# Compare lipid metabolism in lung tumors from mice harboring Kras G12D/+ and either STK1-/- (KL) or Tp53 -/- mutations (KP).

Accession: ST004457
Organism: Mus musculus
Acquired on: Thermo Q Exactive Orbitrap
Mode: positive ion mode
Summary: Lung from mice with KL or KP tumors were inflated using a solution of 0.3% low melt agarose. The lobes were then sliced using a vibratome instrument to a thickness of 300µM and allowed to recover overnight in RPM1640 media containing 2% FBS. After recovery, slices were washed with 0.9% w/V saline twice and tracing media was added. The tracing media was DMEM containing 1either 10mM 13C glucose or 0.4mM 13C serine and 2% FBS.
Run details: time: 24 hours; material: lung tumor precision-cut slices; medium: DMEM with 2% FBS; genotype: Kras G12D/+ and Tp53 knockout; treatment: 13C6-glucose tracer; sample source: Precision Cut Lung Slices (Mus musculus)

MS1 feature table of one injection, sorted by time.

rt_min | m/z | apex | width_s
15.08 | 913.765 | 7.6e5 | 20
15.08 | 665.663 | 7.2e5 | 6
15.09 | 865.712 | 3.1e6 | 7
15.09 | 664.660 | 1.0e6 | 6
15.10 | 869.747 | 2.0e6 | 19
15.10 | 1515.008 | 7.9e5 | 7
15.11 | 1480.358 | 1.5e6 | 7
15.11 | 849.751 | 1.0e6 | 8
15.12 | 709.692 | 1.8e6 | 8
15.12 | 1529.381 | 1.2e6 | 6
15.12 | 854.699 | 1.0e6 | 8
15.12 | 1456.370 | 1.0e6 | 3
15.12 | 649.691 | 9.9e5 | 6
15.12 | 1551.363 | 8.2e5 | 5
15.12 | 1761.573 | 8.0e5 | 9
15.13 | 1532.393 | 3.3e6 | 7
15.13 | 1554.374 | 2.1e6 | 7
15.13 | 660.677 | 2.0e6 | 7
15.13 | 1531.392 | 1.7e6 | 8
15.13 | 670.711 | 1.6e6 | 6
15.14 | 658.670 | 2.4e6 | 6
15.14 | 646.681 | 2.0e6 | 7
15.14 | 644.674 | 1.9e6 | 6
15.14 | 688.600 | 1.3e6 | 7
15.14 | 652.700 | 9.4e5 | 7
15.15 | 614.623 | 5.2e6 | 7
15.15 | 638.654 | 5.2e6 | 7
15.15 | 1322.264 | 4.6e6 | 6
15.15 | 662.684 | 2.7e6 | 7
15.15 | 648.688 | 2.0e6 | 7
15.15 | 640.661 | 1.9e6 | 7
15.15 | 608.634 | 1.7e6 | 6
15.15 | 602.623 | 1.1e6 | 4
15.15 | 710.696 | 1.1e6 | 7
15.15 | 1460.382 | 7.0e5 | 4
15.16 | 666.698 | 2.3e6 | 6
15.16 | 1481.361 | 1.3e6 | 8
15.16 | 1458.376 | 1.1e6 | 7
15.16 | 1455.366 | 8.9e5 | 6
15.17 | 1509.413 | 1.1e6 | 7
15.17 | 1530.384 | 1.0e6 | 7
15.18 | 556.530 | 5.2e6 | 7
15.18 | 1477.348 | 9.8e5 | 9
15.18 | 1631.490 | 8.5e5 | 11
15.18 | 1558.404 | 7.7e5 | 6
15.18 | 817.716 | 6.7e5 | 9
15.19 | 1326.299 | 1.1e6 | 6
15.19 | 1459.379 | 1.1e6 | 6
15.19 | 1706.522 | 8.0e5 | 8
15.19 | 1491.006 | 7.6e5 | 12
15.19 | 1348.281 | 7.2e5 | 5
15.20 | 850.708 | 1.8e6 | 10
15.21 | 717.637 | 1.5e6 | 10
15.21 | 1630.486 | 1.0e6 | 9
15.21 | 1559.416 | 7.8e5 | 8
15.22 | 601.509 | 9.8e5 | 9
15.23 | 565.555 | 3.0e6 | 7
15.23 | 698.642 | 2.5e6 | 7
15.23 | 1492.010 | 8.4e5 | 6
15.24 | 551.503 | 2.4e6 | 33
15.24 | 716.634 | 2.0e6 | 17
15.24 | 1002.850 | 1.8e6 | 23
15.24 | 852.645 | 7.2e5 | 10
15.25 | 583.566 | 3.7e6 | 6
15.25 | 1471.962 | 2.7e6 | 8
15.25 | 870.751 | 1.6e6 | 17
15.25 | 1350.373 | 1.3e6 | 7
15.25 | 550.491 | 1.2e6 | 10
15.25 | 1709.534 | 7.3e5 | 13
15.25 | 847.698 | 4.9e6 | 9
15.25 | 880.776 | 8.9e5 | 10
15.26 | 1449.980 | 6.8e6 | 7
15.26 | 905.756 | 6.7e6 | 30
15.26 | 921.732 | 1.8e6 | 21
15.26 | 1352.372 | 1.5e6 | 12
15.26 | 851.711 | 1.2e6 | 8
15.26 | 842.744 | 1.1e6 | 6
15.27 | 958.879 | 7.1e6 | 66
15.27 | 1472.966 | 2.5e6 | 8
15.27 | 1003.853 | 1.4e6 | 22
15.27 | 930.812 | 1.4e6 | 17
15.27 | 718.634 | 1.2e6 | 8
15.27 | 833.673 | 7.2e5 | 7
15.27 | 1681.523 | 6.6e5 | 18
15.28 | 1708.527 | 7.4e5 | 34
15.30 | 634.650 | 2.9e6 | 7
15.31 | 959.882 | 5.4e6 | 58
15.31 | 934.785 | 3.0e6 | 10
15.31 | 858.790 | 2.1e6 | 15
15.31 | 1682.526 | 8.8e5 | 10
15.31 | 659.597 | 7.1e5 | 6
15.32 | 920.312 | 1.2e6 | 5
15.32 | 904.774 | 2.0e6 | 16
15.33 | 1032.895 | 1.7e6 | 24
15.33 | 884.770 | 1.1e6 | 16
15.34 | 808.775 | 6.1e6 | 20
15.34 | 960.886 | 2.0e6 | 61
15.34 | 535.508 | 1.2e6 | 13
15.34 | 922.310 | 1.1e6 | 5
15.34 | 921.310 | 7.4e5 | 5
15.34 | 1025.826 | 7.2e5 | 5
15.35 | 645.613 | 1.1e6 | 5
15.36 | 1416.990 | 1.0e6 | 10
15.37 | 642.603 | 5.5e6 | 7
15.37 | 919.715 | 1.2e6 | 14
15.38 | 903.741 | 5.4e6 | 15
15.38 | 809.778 | 3.2e6 | 22
15.38 | 647.458 | 1.4e6 | 5
15.38 | 1026.850 | 1.2e6 | 20
15.38 | 954.783 | 1.2e6 | 14
15.38 | 813.765 | 7.1e5 | 17
15.39 | 610.575 | 1.3e6 | 6
15.39 | 647.558 | 9.3e5 | 7
15.39 | 908.757 | 7.1e5 | 15
15.39 | 915.820 | 1.6e6 | 24
15.40 | 905.778 | 1.2e6 | 10
15.40 | 1761.572 | 7.2e5 | 17
15.41 | 907.758 | 2.0e6 | 29
15.41 | 885.773 | 9.1e5 | 13
15.41 | 1417.995 | 8.1e5 | 14
15.42 | 875.722 | 2.7e6 | 17
15.42 | 922.732 | 1.6e6 | 38
15.42 | 1022.817 | 1.3e6 | 15
15.42 | 1399.964 | 9.5e5 | 6
15.43 | 781.459 | 2.8e6 | 6
15.43 | 903.719 | 1.0e6 | 14
15.43 | 980.864 | 9.4e5 | 16
15.44 | 605.549 | 1.5e6 | 8
15.44 | 1027.852 | 8.4e5 | 18
15.44 | 1765.521 | 7.4e5 | 14
15.45 | 810.755 | 9.1e5 | 19
15.45 | 964.868 | 7.0e5 | 6
15.46 | 952.776 | 5.0e6 | 13
15.46 | 898.734 | 2.6e6 | 15
15.46 | 919.826 | 1.1e6 | 17
15.46 | 881.817 | 8.0e5 | 14
15.46 | 865.765 | 3.2e6 | 19
15.46 | 914.817 | 2.4e6 | 27
15.46 | 604.538 | 1.6e6 | 18
15.46 | 656.582 | 1.4e6 | 7
15.47 | 885.799 | 3.7e6 | 16
15.47 | 699.677 | 3.2e6 | 15
15.49 | 624.592 | 6.9e5 | 6
15.50 | 1735.567 | 2.2e6 | 17
15.50 | 1711.550 | 8.8e5 | 15
15.50 | 684.665 | 8.5e5 | 7
15.50 | 1742.564 | 7.7e5 | 9
15.51 | 887.745 | 7.0e6 | 17
15.51 | 537.524 | 6.4e6 | 20
15.51 | 897.731 | 4.4e6 | 16
15.51 | 866.768 | 2.4e6 | 15
15.51 | 918.823 | 1.8e6 | 16
15.51 | 702.675 | 1.4e6 | 6
15.51 | 1740.523 | 1.2e6 | 15
15.51 | 888.796 | 8.4e5 | 14
15.52 | 575.503 | 4.6e6 | 24
15.52 | 609.524 | 1.1e6 | 18
15.52 | 920.828 | 9.0e5 | 17
15.52 | 1535.418 | 8.6e5 | 6
15.52 | 1533.410 | 7.9e5 | 6
15.52 | 669.622 | 7.4e5 | 9
15.52 | 906.839 | 1.2e6 | 30
15.52 | 904.722 | 7.1e5 | 5
15.53 | 676.624 | 1.5e6 | 7
15.53 | 580.538 | 1.1e6 | 23
15.53 | 674.734 | 9.4e5 | 5
15.54 | 668.714 | 2.0e6 | 7
15.54 | 660.687 | 1.8e6 | 7
15.54 | 1475.995 | 9.7e5 | 10
15.54 | 636.656 | 8.8e5 | 6
15.55 | 656.673 | 7.8e6 | 7
15.55 | 664.700 | 1.8e6 | 6
15.55 | 1738.580 | 9.7e5 | 13
15.55 | 1511.428 | 9.1e5 | 7
15.56 | 845.748 | 5.1e6 | 11
15.56 | 579.534 | 2.6e6 | 25
15.56 | 674.642 | 2.2e6 | 7
15.56 | 670.720 | 1.5e6 | 7
15.56 | 668.618 | 1.5e6 | 10
15.56 | 1493.022 | 1.2e6 | 10
15.57 | 828.744 | 5.2e6 | 16
15.57 | 1443.007 | 2.9e6 | 12
15.57 | 538.527 | 2.5e6 | 21
15.57 | 669.717 | 1.2e6 | 5
15.57 | 1427.986 | 1.0e6 | 9
15.57 | 1534.414 | 9.1e5 | 7
15.57 | 633.581 | 8.8e5 | 10
15.57 | 838.785 | 6.6e5 | 24
15.58 | 696.686 | 5.6e6 | 7
15.58 | 878.761 | 3.7e6 | 18
15.58 | 603.534 | 3.2e6 | 21
15.58 | 864.802 | 2.5e6 | 23
15.59 | 1425.980 | 2.3e6 | 12
15.59 | 1447.962 | 1.7e6 | 8
15.60 | 865.805 | 1.5e6 | 17
15.61 | 829.747 | 3.2e6 | 17
15.61 | 1426.983 | 2.3e6 | 9
15.61 | 946.725 | 1.9e6 | 32
15.61 | 1448.965 | 1.2e6 | 12
15.62 | 913.795 | 4.2e6 | 22
